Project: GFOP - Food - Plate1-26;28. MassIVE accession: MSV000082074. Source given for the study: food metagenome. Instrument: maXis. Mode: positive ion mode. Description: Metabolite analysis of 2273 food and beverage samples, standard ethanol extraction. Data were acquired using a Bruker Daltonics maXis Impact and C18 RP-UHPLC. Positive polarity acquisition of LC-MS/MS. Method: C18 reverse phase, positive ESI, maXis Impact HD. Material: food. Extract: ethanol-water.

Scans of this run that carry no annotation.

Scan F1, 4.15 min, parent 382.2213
   Ion m/z  rel. int.
  359.1801          5
  277.0956          7
  262.1275          5
  251.0811          9
  233.0704          7
  230.1082          4
  205.1314          5
  184.1502         12
  183.1500        100
  177.1112          5
  156.1385         55
  133.0868         10
  111.0456          5
   89.0607         12

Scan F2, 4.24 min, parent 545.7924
   Ion m/z  rel. int.
  545.7885        100
  543.7812          9
  543.2819         17
  542.7804         43
  542.2776         21
  481.2642          7
  437.2364         10
  393.2099         18
  349.1847         16
  305.1588         13
  261.1314         11
  217.1035          8
  133.0867         14
   89.0603          8

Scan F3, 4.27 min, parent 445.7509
   Ion m/z  rel. int.
  437.2417         69
  435.2180         48
  423.2075         64
  419.2315         84
  393.1995         54
  391.1909         69
  375.2036         75
  349.1829         57
  347.1714         77
  251.0789         50
  229.1447         51
  183.0795         61
  133.0858         96
   89.0611        100

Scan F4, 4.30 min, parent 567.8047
   Ion m/z  rel. int.
  567.8008        100
  565.2923         17
  564.7907         49
  564.2919         21
  437.2362         15
  393.2094         15
  349.1844         14
  305.1581          7
  261.1311          9
  217.1049         10
  177.1125          8
  155.0703          7
  133.0861         26
   89.0597         15

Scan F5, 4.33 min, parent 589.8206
   Ion m/z  rel. int.
  589.8145        100
  587.8075          6
  587.3071         19
  586.8065         39
  586.3031         27
  481.2639          5
  437.2356         11
  393.2103         11
  349.1839          9
  305.1578          8
  261.1317          7
  217.1060          5
  133.0863         16
   89.0603          9

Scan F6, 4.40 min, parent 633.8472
   Ion m/z  rel. int.
  633.8408        100
  631.8356          6
  631.3326         15
  630.8320         40
  630.3303         37
  481.2644          7
  437.2367         12
  393.2111         10
  349.1831          7
  305.1573          7
  261.1318          5
  177.1135          5
  133.0859         14
   89.0607         10

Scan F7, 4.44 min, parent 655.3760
   Ion m/z  rel. int.
  653.8474         11
  653.3456         32
  652.8456         62
  652.3444        100
  525.2885          8
  481.2636         11
  437.2359         15
  393.2101         13
  349.1844         11
  305.1582         11
  261.1315          6
  177.1131         12
  133.0861         28
   89.0608         14

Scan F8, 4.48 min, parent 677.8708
   Ion m/z  rel. int.
  677.8661        100
  675.8589          6
  675.3577         14
  674.8578         33
  674.3552         30
  525.2881          6
  481.2631          9
  437.2370          9
  393.2102          8
  349.1830          7
  305.1561          6
  261.1311          5
  133.0861         14
   89.0606          8

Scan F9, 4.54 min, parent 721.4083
   Ion m/z  rel. int.
  719.3857         30
  718.8838         72
  718.3815        100
  569.3159         10
  525.2917         15
  481.2631         22
  437.2362         20
  393.2109         16
  349.1832         19
  305.1575         13
  261.1305         11
  177.1122         17
  133.0862         39
   89.0607         21

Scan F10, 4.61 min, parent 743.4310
   Ion m/z  rel. int.
  741.3994         15
  740.8948         18
  740.3940         23
  569.3174          8
  525.2879         10
  481.2676         12
  463.2529          9
  437.2364         11
  287.1456         11
  177.1129         42
  155.0717          9
  133.0863        100
  131.0697         12
   89.0612         34

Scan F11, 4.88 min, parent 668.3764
   Ion m/z  rel. int.
  624.0313          5
  623.0239         11
  622.0306        100
  540.0103          6
  477.9843          5
  440.1508          5
  246.1156          8
  245.1139         58
   70.0661          5

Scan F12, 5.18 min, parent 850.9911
   Ion m/z  rel. int.
  607.3074         17
  550.2890         43
  441.3087         40
  438.2085         20
  437.2045        100
  409.2078         63
  338.1365         57
  231.1699         64
  211.1453         36
  197.1291         21
  183.1494         27
  169.1333         70
   86.0977         16
   70.0666         16

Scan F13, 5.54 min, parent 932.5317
   Ion m/z  rel. int.
  915.5214         41
  914.5145         63
  801.4372         49
  730.9531         45
  688.3500         38
  667.8395         55
  441.3102         52
  339.2032         39
  310.2108         36
  258.1104         40
  231.1710        100
  197.1283         47
  169.1344         75
  136.0760        100

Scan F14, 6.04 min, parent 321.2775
   Ion m/z  rel. int.
  321.2762         13
  210.1546         11
  209.1519        100
  139.0736          3
  127.0702          4

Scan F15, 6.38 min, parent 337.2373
   Ion m/z  rel. int.
  337.2377        100
  259.1223         12

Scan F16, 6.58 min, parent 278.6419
   Ion m/z  rel. int.
  216.9800         26
  198.9708         24
  190.9654         15
  184.0748        100
  180.9599         22
  172.9537         17
  154.9436         20
  149.0139         13
  136.9320         18
  131.0036         20
  125.0009         27
  112.9918         20
  104.1085         37
   86.0985         16

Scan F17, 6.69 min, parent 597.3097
   Ion m/z  rel. int.
  339.2831          4
  338.2808         24
  337.2769        100
  335.0746          3
  263.2399          5
  261.0388          4
  173.0225          4
  155.0120         14
   98.9851          4
   95.0865          3

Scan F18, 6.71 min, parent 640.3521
   Ion m/z  rel. int.
  604.3321          8
  557.3115         13
  556.3088         36
  538.2982         14
  338.2803         22
  337.2773        100
  294.0761          7
  220.0392         10
  206.1053         12
  188.0934         59
  170.0829         11
  152.0725         15
  140.0725          9
  122.0613         10

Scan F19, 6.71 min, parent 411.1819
   Ion m/z  rel. int.
  411.1819         31
  409.2970          7
  408.2957          9
  383.1581          4
  335.1924          5
  234.0878          5
  217.0813         19
  216.0773        100
  201.0489         13
  193.0898          5
  181.0886          5
  151.0789          5
  133.0657         28

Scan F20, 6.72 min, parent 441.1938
   Ion m/z  rel. int.
  441.1930         42
  234.0856          3
  217.0816         15
  216.0777        100
  201.0528         11
  176.0457          5

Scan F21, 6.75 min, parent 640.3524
   Ion m/z  rel. int.
  622.3407          8
  586.3182          9
  557.3138         12
  556.3086         44
  538.2996         12
  338.2802         23
  337.2760        100
  294.0781         14
  220.0383          7
  206.1047         15
  188.0936         43
  170.0830          9
  140.0723         11
  122.0617          7

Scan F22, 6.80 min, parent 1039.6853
   Ion m/z  rel. int.
 1039.6836         12
  699.8742          5
  699.3746         14
  698.8730         31
  698.3722         43
  617.8477          5
  617.3455          9
  522.3521          4
  521.3494         20
  520.3459         71
  359.6782          7
  359.1766         19
  185.0775          5
  184.0755        100

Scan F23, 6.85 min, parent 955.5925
   Ion m/z  rel. int.
  480.3057          4
  479.3035         26
  478.3000        100
  461.2923          5
  460.2892         19
  417.2455          3
  338.2818         14
  337.2787         58
  306.2841          4
  216.0663          4

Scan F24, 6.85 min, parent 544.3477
   Ion m/z  rel. int.
  542.3264         10
  484.2605         12
  483.2557         45
  473.2089          4
  337.2777          8
  185.0779          5
  184.0760        100
  146.9846          8
  125.0016          5
  104.1092          9

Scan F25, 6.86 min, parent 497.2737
   Ion m/z  rel. int.
  474.2070         25
  473.2033        100
  458.2430         11
  457.2395         79
  455.1937         12
  439.2297         14
  361.2815         13
  337.2802         31
  337.2108         12
  330.2837          7
  228.9815          7
  195.0054         11
  184.0765         17
  104.1080          7

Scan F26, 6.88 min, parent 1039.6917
   Ion m/z  rel. int.
 1039.6917         32
  522.3555          7
  521.3531         38
  520.3501        100
  502.3390          5
  184.0767         16
  104.1094          9

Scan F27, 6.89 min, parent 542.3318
   Ion m/z  rel. int.
  542.3322         15
  526.3412          6
  502.3386          5
  484.2610         23
  483.2573         88
  473.2049          4
  337.2795         12
  258.1135          3
  185.0801          5
  184.0766        100
  146.9845         13
  125.0024          5
  104.1092         45
   86.0988          5

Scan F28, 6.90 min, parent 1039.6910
   Ion m/z  rel. int.
 1039.6909         30
  522.3544          7
  521.3524         41
  520.3494        100
  502.3382          6
  184.0763         18
  104.1091         11

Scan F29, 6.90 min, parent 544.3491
   Ion m/z  rel. int.
  544.3493         30
  542.3307          4
  526.3384          5
  484.2600          6
  483.2567         25
  258.1148          3
  185.0797          6
  184.0764        100
  146.9841          4
  125.0020          6
  104.1093         25
   86.0988          4

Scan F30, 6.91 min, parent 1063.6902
   Ion m/z  rel. int.
 1063.6909         30
  546.3560          5
  545.3527         27
  544.3495         94
  543.3354          4
  542.3317         15
  526.3392          3
  522.3550          5
  521.3526         27
  520.3494        100
  502.3387          4
  483.2580          5
  184.0766         26
  104.1093         17

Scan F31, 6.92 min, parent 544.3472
   Ion m/z  rel. int.
  544.3471         21
  542.3282          3
  526.3364          4
  484.2585          5
  483.2553         19
  258.1132          3
  185.0792          6
  184.0757        100
  146.9839          4
  125.0014          6
  104.1088         27
   86.0984          4

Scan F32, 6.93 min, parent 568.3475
   Ion m/z  rel. int.
  568.3471         22
  550.3369          4
  508.2599          5
  507.2556         16
  185.0793          6
  184.0759        100
  146.9839          3
  125.0019          5
  104.1091         26
   86.0984          4

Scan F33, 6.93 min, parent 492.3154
   Ion m/z  rel. int.
  492.3161          7
  338.2818         23
  337.2781        100
  320.2985          5
  230.0824          3
  184.0766         10

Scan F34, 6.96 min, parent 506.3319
   Ion m/z  rel. int.
  338.2809         19
  337.2786        100
  263.2404          3
  184.0756         51
  173.0238          5
  170.0598          4
  155.0121          7
  125.0012          3
  123.1176          3
  109.1028          3
  104.1084         10
   98.9858          4
   72.0831          8

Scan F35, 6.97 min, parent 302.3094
   Ion m/z  rel. int.
  284.2979         21
  266.2889         10
  254.2867         23
  213.2437          8
  212.2400        100
   92.0607          5
   91.0563         74

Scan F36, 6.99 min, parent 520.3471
   Ion m/z  rel. int.
  520.3470         24
  518.3287          4
  502.3382          5
  459.2542          9
  337.2788          4
  313.2785         12
  258.1144          3
  185.0790          7
  184.0757        100
  146.9837         12
  125.0014          6
  104.1089         21
   86.0981          5

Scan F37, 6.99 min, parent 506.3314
   Ion m/z  rel. int.
  338.2820         17
  337.2782        100
  263.2401          5
  184.0759         32
  173.0237          7
  155.0129         12
  123.1186          3
  121.1037          3
  109.1029          5
  104.1085          5
   98.9865          7
   95.0869          5
   81.0722          3
   72.0839          4

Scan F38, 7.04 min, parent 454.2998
   Ion m/z  rel. int.
  314.2812         23
  313.2780        100
  283.2859          3
  282.2831         14
  155.0126          3

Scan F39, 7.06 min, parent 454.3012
   Ion m/z  rel. int.
  314.2823         21
  313.2792        100
  283.2878          4
  282.2839         19
  155.0135          4

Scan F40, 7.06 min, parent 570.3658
   Ion m/z  rel. int.
  570.3649         26
  552.3532          4
  185.0797          5
  184.0764        100
  125.0025          6
  104.1092         22
   86.0985          3

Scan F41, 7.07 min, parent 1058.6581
   Ion m/z  rel. int.
  497.3499          3
  496.3484         11
  456.3085          4
  455.3054         25
  454.3006         99
  437.2934          7
  436.2899         26
  393.2467         11
  314.2819         21
  313.2790        100
  282.2838          6
  216.0664          5

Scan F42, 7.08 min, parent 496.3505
   Ion m/z  rel. int.
  496.3502         23
  478.3396          6
  313.2803          7
  258.1152          4
  185.0803          8
  184.0772        100
  125.0025          9
  104.1096         26
   86.0992          5

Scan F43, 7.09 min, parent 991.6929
   Ion m/z  rel. int.
  991.6934         30
  498.3560          5
  497.3539         33
  496.3507        100
  478.3394          5
  184.0770         14
  104.1095          8

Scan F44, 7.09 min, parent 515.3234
   Ion m/z  rel. int.
  515.3242          5
  486.2883          3
  485.7872          4
  478.3390         10
  460.2616         16
  459.2580        100
  314.2831          3
  313.2807         25
  184.0768          5
  146.9848         16
  104.1096         37
   86.0997          4

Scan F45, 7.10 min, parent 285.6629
   Ion m/z  rel. int.
  228.9804         14
  216.9820         19
  198.9715         29
  190.9669         22
  184.0766        100
  172.9571         15
  154.9464         18
  149.0134         16
  139.0331         14
  131.0043         24
  125.0012         22
  112.9925         21
  104.1082         31
   86.1002         21

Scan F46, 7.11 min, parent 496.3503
   Ion m/z  rel. int.
  496.3502         20
  478.3394          6
  313.2802          7
  258.1151          4
  185.0802          8
  184.0770        100
  125.0024         10
  104.1095         27
   86.0991          6

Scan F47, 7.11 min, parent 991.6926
   Ion m/z  rel. int.
  991.6926         23
  498.3557          5
  497.3537         29
  496.3505        100
  478.3395          5
  184.0769         13
  104.1095          7

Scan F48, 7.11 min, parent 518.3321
   Ion m/z  rel. int.
  518.3325         15
  478.3395          6
  461.2635          4
  460.2612         27
  459.2577        100
  314.2824          5
  313.2804         18
  184.0771         17
  146.9849         16
  104.1095         32
   86.0993          4

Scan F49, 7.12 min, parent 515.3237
   Ion m/z  rel. int.
  515.3233          4
  485.7863          3
  478.3398          8
  460.2609         15
  459.2574        100
  314.2830          3
  313.2808         22
  184.0768          7
  146.9848         16
  104.1096         34
   86.0990          5

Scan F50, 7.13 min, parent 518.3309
   Ion m/z  rel. int.
  518.3307          7
  460.2601         10
  459.2558         40
  313.2785          8
  184.0762        100
  146.9842          7
  125.0017          4
  104.1091         13
   86.0987          4

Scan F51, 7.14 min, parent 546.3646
   Ion m/z  rel. int.
  546.3652         28
  544.3455         15
  528.3517          5
  486.2752          7
  485.2725         31
  340.2988          6
  339.2950         27
  258.1149          3
  185.0791          6
  184.0762        100
  146.9839         35
  125.0015          5
  104.1092         20
   86.0991          4

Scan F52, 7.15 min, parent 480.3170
   Ion m/z  rel. int.
  478.3364          4
  341.3025          4
  340.2955         22
  339.2954        100
  337.2825         14
  313.2737          9
  309.2975          4
  308.2983         14
  306.2856          9
  149.1371          5
  133.1021          4
  121.1060          6
  109.1064          6
   97.1030          4

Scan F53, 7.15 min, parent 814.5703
   Ion m/z  rel. int.
  520.3369          5
  519.3338         26
  518.3301        100
  460.2587         10
  459.2562         47
  104.1093         15

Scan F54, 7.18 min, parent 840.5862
   Ion m/z  rel. int.
  552.3060          8
  545.3485         33
  544.3462        100
  486.2737         20
  485.2730         67
  402.3004          8
  401.2985         28
  383.2842         10
  339.2956         16
  313.2784         16
  239.2409         12
  184.0740         12
  146.9852         34
  127.0413         12

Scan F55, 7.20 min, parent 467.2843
   Ion m/z  rel. int.
  449.2706          3
  314.2821         28
  313.2783         89
  257.2498          4
  239.2408          9
  229.0490          3
  156.0137          3
  155.0127        100
  137.0006          3
  109.1022          4
   98.9857         18
   95.0882          6
   85.1038          5

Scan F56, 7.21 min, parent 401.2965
   Ion m/z  rel. int.
  257.2525         28
  239.2411         61
  145.0515         22
  127.0408         71
  123.1182         26
  109.1032         63
  109.0304         36
   99.0463         63
   97.0307        100
   95.0876         85
   85.1034         37
   81.0721         21
   81.0354         17
   71.0884         19

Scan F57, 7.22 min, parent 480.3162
   Ion m/z  rel. int.
  340.2988         26
  339.2950        100
  313.2790         12
  309.3029          5
  308.2999         17
  265.2573          4
  173.0246          3
  155.0130          4

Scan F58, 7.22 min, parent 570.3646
   Ion m/z  rel. int.
  570.3647         27
  552.3549          5
  185.0799          7
  184.0760        100
  125.0018          5
  104.1089         21
   86.0990          4

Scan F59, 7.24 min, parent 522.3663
   Ion m/z  rel. int.
  522.3663         29
  504.3552          6
  339.2964          5
  258.1151          3
  185.0802          7
  184.0770        100
  125.0025          6
  104.1096         20
   86.0991          3

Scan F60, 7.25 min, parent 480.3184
   Ion m/z  rel. int.
  341.3027          4
  340.2994         26
  339.2958        100
  313.2808         13
  309.3015          4
  308.3010         20
  185.0815          5
  184.0763         90
  155.0133          6
  125.0026         26
  105.1112          6
  104.1095         90
   98.9872          7
   86.1004         10

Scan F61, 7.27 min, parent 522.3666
   Ion m/z  rel. int.
  522.3667         27
  504.3555          6
  339.2963          6
  258.1152          4
  185.0802          8
  184.0772        100
  125.0025          8
  104.1096         26
   86.0991          4

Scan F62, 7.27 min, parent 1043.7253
   Ion m/z  rel. int.
 1043.7255         22
  524.3723          5
  523.3699         29
  522.3669        100
  504.3560          4
  184.0771         12
  104.1096          7

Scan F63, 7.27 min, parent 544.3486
   Ion m/z  rel. int.
  544.3477         18
  541.3397          4
  504.3560          5
  487.2797          4
  486.2773         26
  485.2742        100
  340.3005          4
  339.2967         15
  184.0763          6
  146.9846         15
  104.1095         30
   86.0990          4

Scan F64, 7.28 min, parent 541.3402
   Ion m/z  rel. int.
  541.3395          9
  539.3297        100
  538.8299          4
  522.3652          4
  504.3552          7
  486.2773         13
  485.2739         80
  340.2990          3
  339.2961         15
  337.2122          6
  184.0770         15
  146.9850         13
  104.1095         31
   86.0989          3

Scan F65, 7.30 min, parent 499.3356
   Ion m/z  rel. int.
  497.3501          7
  496.3494         14
  337.2793         21
  313.2819          5
  263.2404          6
  185.0800          9
  184.0767        100
  133.1038          5
  127.0417          5
  125.0024          6
  109.1018          4
  104.1095         13
   97.0296          6
   95.0874          4

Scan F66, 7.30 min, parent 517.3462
   Ion m/z  rel. int.
  504.3549          5
  339.2949          6
  337.2801         13
  264.2452          7
  263.2412         31
  245.2308         19
  184.0763        100
  161.1356          4
  125.0018          7
  123.1196          5
  121.1038          4
  109.1033          7
  104.1094         22
   95.0881          6

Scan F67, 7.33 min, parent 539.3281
   Ion m/z  rel. int.
  539.3286        100
  495.3525          4
  485.2746          8
  483.2624          3
  339.2909          2
  243.2874          3
  242.2868         13
  146.9861          2
  104.1110          2

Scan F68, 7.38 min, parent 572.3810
   Ion m/z  rel. int.
  572.3805         29
  554.3674          5
  258.1113          3
  185.0790          5
  184.0762        100
  125.0012          5
  104.1095         21

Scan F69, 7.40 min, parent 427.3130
   Ion m/z  rel. int.
  265.2571        100
  247.2466         46
  149.1350         40
  135.1194         77
  127.0409         40
  121.1031         66
  109.1033         41
  107.0875         26
   99.0465         45
   97.1036         31
   97.0306         71
   95.0878         56
   83.0882         24
   81.0723         26

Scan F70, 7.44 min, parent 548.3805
   Ion m/z  rel. int.
  548.3808         34
  530.3707          6
  365.3101          3
  258.1140          4
  185.0794          7
  184.0763        100
  125.0018          5
  104.1092         21

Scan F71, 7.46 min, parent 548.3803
   Ion m/z  rel. int.
  548.3797         27
  530.3708          5
  258.1133          4
  185.0797          6
  184.0762        100
  125.0023          5
  104.1092         19

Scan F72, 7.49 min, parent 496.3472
   Ion m/z  rel. int.
  496.3488         15
  478.3404          3
  409.2969          9
  353.3104          4
  339.2913          3
  315.2713          4
  314.2794          4
  313.2789          7
  258.1148          4
  184.0758        100
  155.0128          7
  125.0020          4
  104.1092         19

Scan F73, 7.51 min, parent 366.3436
   Ion m/z  rel. int.
  366.3418         15
  308.2731         21
  307.2683        100
  275.1559          5
  203.0571          3
  106.0518          5
   95.0875          8
   81.0707          5

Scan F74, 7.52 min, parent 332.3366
   Ion m/z  rel. int.
  332.3370         10
  313.2780          5
  257.2490          4
  214.2560          4
  212.2391         11
  149.0678          4
  123.1185          4
  120.0916         11
  119.0876        100
  117.0737          4
  109.1046          7
   95.0860         11
   91.0559          6
   81.0722          8

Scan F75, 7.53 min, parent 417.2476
   Ion m/z  rel. int.
  264.2455          7
  263.2410         35
  245.2308         16
  161.1356          9
  155.0136        100
  137.1339          8
  135.1186          9
  133.1044         10
  123.1193         11
  121.1040          8
  109.1038         20
   98.9865         28
   95.0878         14
   81.0725         12

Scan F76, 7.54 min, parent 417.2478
   Ion m/z  rel. int.
  415.3108          8
  263.2414         31
  245.2309         13
  175.1502          7
  163.1518          7
  155.0130        100
  147.1188         10
  137.1357          7
  135.1198          7
  123.1181         10
  109.1036         14
   98.9868         31
   95.0882         22
   81.0730         13

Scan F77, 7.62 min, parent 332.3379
   Ion m/z  rel. int.
  332.3379        100
  241.2753         17
  240.2736         99
   92.0610          4
   91.0568         51

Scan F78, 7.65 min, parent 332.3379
   Ion m/z  rel. int.
  332.3376         96
  241.2758         12
  240.2729        100
   92.0614          4
   91.0570         59

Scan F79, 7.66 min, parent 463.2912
   Ion m/z  rel. int.
  338.2839         34
  337.2804        100
  201.0581         18
  183.0457         67
  173.0297          5
  155.0139         60
  147.1196          7
  137.1357         11
  127.0178         47
  123.1202          5
  121.1059          5
   98.9870         36
   95.0880          9
   79.0568          5

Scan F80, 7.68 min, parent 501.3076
   Ion m/z  rel. int.
  496.2451          4
  495.2487         10
  478.2545          4
  477.2354         13
  462.2787         17
  461.2742        100
  443.2588         11
  381.2995          5
  364.9739          4
  342.3166          7
  341.3129         41
  308.9460          5
  195.0068         13
  120.9711          5

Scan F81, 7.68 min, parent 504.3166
   Ion m/z  rel. int.
  504.3175         13
  502.3489          7
  501.3519         13
  495.2470          5
  477.2400          7
  462.2763         23
  461.2737        100
  443.2620         14
  381.3070          4
  342.3155          9
  341.3122         39
  308.9538          6
  195.0053          7
  120.9686          9

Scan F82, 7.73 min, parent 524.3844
   Ion m/z  rel. int.
  524.3842         27
  506.3732          6
  341.3137          5
  258.1165          4
  185.0812          7
  184.0779        100
  125.0030          6
  104.1100         23
   86.0996          3

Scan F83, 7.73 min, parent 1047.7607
   Ion m/z  rel. int.
 1047.7606         19
  526.3899          5
  525.3878         28
  524.3843        100
  506.3734          4
  184.0777         11
  104.1100          6

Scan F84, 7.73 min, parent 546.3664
   Ion m/z  rel. int.
  546.3666         18
  543.3574          4
  506.3729          6
  489.2968          4
  488.2947         28
  487.2918        100
  342.3181          3
  341.3141         17
  184.0777          8
  146.9847         14
  104.1100         32
   86.0994          4

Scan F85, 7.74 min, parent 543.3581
   Ion m/z  rel. int.
  543.3571          8
  513.8180          4
  506.3727          8
  488.2947         16
  487.2915        100
  342.3161          4
  341.3121         20
  184.0771          4
  146.9852         14
  104.1100         35
   86.0994          4

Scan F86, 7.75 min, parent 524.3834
   Ion m/z  rel. int.
  524.3826         22
  506.3720          5
  341.3133          5
  258.1156          3
  185.0805          6
  184.0774        100
  125.0027          6
  104.1098         22
   86.0993          4

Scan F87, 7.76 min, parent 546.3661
   Ion m/z  rel. int.
  546.3654         19
  506.3710          5
  489.2973          5
  488.2935         26
  487.2905        100
  342.3153          4
  341.3123         15
  184.0771         35
  146.9849         21
  104.1098         37

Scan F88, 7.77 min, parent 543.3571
   Ion m/z  rel. int.
  543.3604          4
  541.3420          7
  514.3187          3
  507.3751          3
  506.3728          6
  488.2953         16
  487.2900        100
  395.7833          3
  341.3149         20
  313.2833          3
  184.0757          9
  146.9849         18
  105.1125          3
  104.1095         26

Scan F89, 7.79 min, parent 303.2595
   Ion m/z  rel. int.
  285.2497         19
  229.2233         18
  211.2092         58
  151.1524          9
  137.1344         10
  123.1184         28
  109.1039         52
  103.0804          9
   95.0880        100
   85.1042         40
   83.0873         12
   81.0725         21
   71.0890         18
   67.0561         11

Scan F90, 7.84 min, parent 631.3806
   Ion m/z  rel. int.
  631.3799        100
  547.8408          3
  547.3429          4
  471.3308          3
  470.3271         22
  469.3230         82
  466.8149          5
  466.3132         12
  451.3111          3
  436.3018          3
  333.1833          6
  324.1756          8
  203.0571         17
  185.0453         14

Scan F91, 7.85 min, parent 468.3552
   Ion m/z  rel. int.
  466.5466          5
  466.3385          9
  448.3286          6
  392.2981          8
  313.3330          4
  312.3342         24
  295.3256         17
  294.3213        100
  186.0926          7
  173.0256          5
  155.0135         10
  142.0312          4
   98.9876          5
